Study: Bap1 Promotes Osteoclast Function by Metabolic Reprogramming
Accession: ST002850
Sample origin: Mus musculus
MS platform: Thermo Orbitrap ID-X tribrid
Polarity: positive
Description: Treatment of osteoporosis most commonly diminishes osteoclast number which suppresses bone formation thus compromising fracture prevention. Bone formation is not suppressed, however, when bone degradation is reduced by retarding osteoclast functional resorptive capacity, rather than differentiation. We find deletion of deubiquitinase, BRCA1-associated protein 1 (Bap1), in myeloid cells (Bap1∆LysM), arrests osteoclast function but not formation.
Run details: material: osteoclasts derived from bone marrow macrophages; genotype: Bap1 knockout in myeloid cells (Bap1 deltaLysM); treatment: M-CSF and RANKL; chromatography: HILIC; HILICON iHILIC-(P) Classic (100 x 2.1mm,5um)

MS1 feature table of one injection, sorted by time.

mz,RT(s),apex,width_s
195.138,415,5.1e3,30
99.044,415,4.6e3,20
194.102,417,1.3e5,9
248.088,417,3.5e4,11
220.004,417,1.4e4,13
138.066,417,1.3e4,101
218.150,417,1.2e4,13
100.039,417,8.9e3,80
139.075,417,7.3e3,25
95.085,417,7.3e3,48
167.082,417,6.9e3,84
176.092,419,1.4e5,11
652.080,419,4.3e4,11
442.738,419,3.4e4,9
722.360,419,1.3e4,7
360.199,419,9.7e3,9
230.186,419,6.7e3,11
116.145,419,5.1e3,13
268.049,421,1.6e5,13
465.078,421,7.4e4,9
346.041,421,4.8e4,9
392.112,421,3.9e4,9
219.098,421,1.6e4,7
387.532,421,1.2e4,11
333.086,421,1.1e4,68
338.342,421,8.9e3,51
115.075,421,8.3e3,64
194.118,421,8.0e3,73
137.071,421,6.6e3,28
443.241,421,6.5e3,7
332.331,421,6.3e3,16
569.056,422,8.8e4,9
544.322,422,6.2e4,9
751.089,422,2.9e4,7
319.161,422,8.5e3,7
333.188,422,8.4e3,20
325.057,422,8.3e3,13
201.160,422,8.1e3,7
450.019,424,1.0e5,9
194.085,424,4.2e4,37
855.066,424,3.5e4,5
560.273,424,1.6e4,11
174.077,424,1.6e4,289
450.006,424,1.5e4,7
486.783,424,1.5e4,9
506.014,424,1.4e4,7
381.108,424,1.3e4,7
639.125,424,1.1e4,7
108.056,424,9.6e3,35
244.191,424,8.6e3,149
213.094,424,7.8e3,13
87.055,424,7.5e3,20
113.107,424,7.2e3,20
115.050,424,6.0e3,13
145.097,424,5.9e3,59
182.154,424,5.4e3,19
530.299,426,8.6e4,9
432.220,426,8.0e4,9
748.298,426,8.0e4,9
364.065,426,4.0e4,11
238.038,426,2.5e4,9
552.283,426,2.5e4,11
152.057,426,2.3e4,11
392.214,426,2.3e4,7
368.524,426,1.9e4,9
477.242,426,1.9e4,9
152.082,426,1.7e4,116
262.051,426,1.7e4,28
244.166,426,1.4e4,17
202.109,426,1.3e4,28
128.071,426,1.2e4,164
310.087,426,1.0e4,35
432.793,426,9.6e3,11
433.241,426,9.3e3,24
290.146,426,8.7e3,34
488.003,426,7.8e3,7
125.090,426,7.6e3,73
325.125,426,7.2e3,9
109.101,426,5.8e3,38
322.070,428,3.9e4,9
191.066,428,2.3e4,9
212.090,428,9.4e3,24
163.098,428,7.1e3,13
116.037,428,5.2e3,26
197.176,430,9.9e4,13
329.193,430,1.2e4,11
70.065,430,1.1e4,22
263.053,430,8.2e3,8
110.096,430,7.1e3,11
141.091,430,6.5e3,49
218.125,432,8.5e4,9
104.071,432,8.3e4,47
604.385,432,8.1e4,9
88.076,432,3.1e4,17
663.326,432,2.7e4,11
301.187,432,2.1e4,11
234.145,432,1.8e4,8
612.817,432,1.7e4,11
645.411,432,1.3e4,11
151.061,432,8.9e3,66
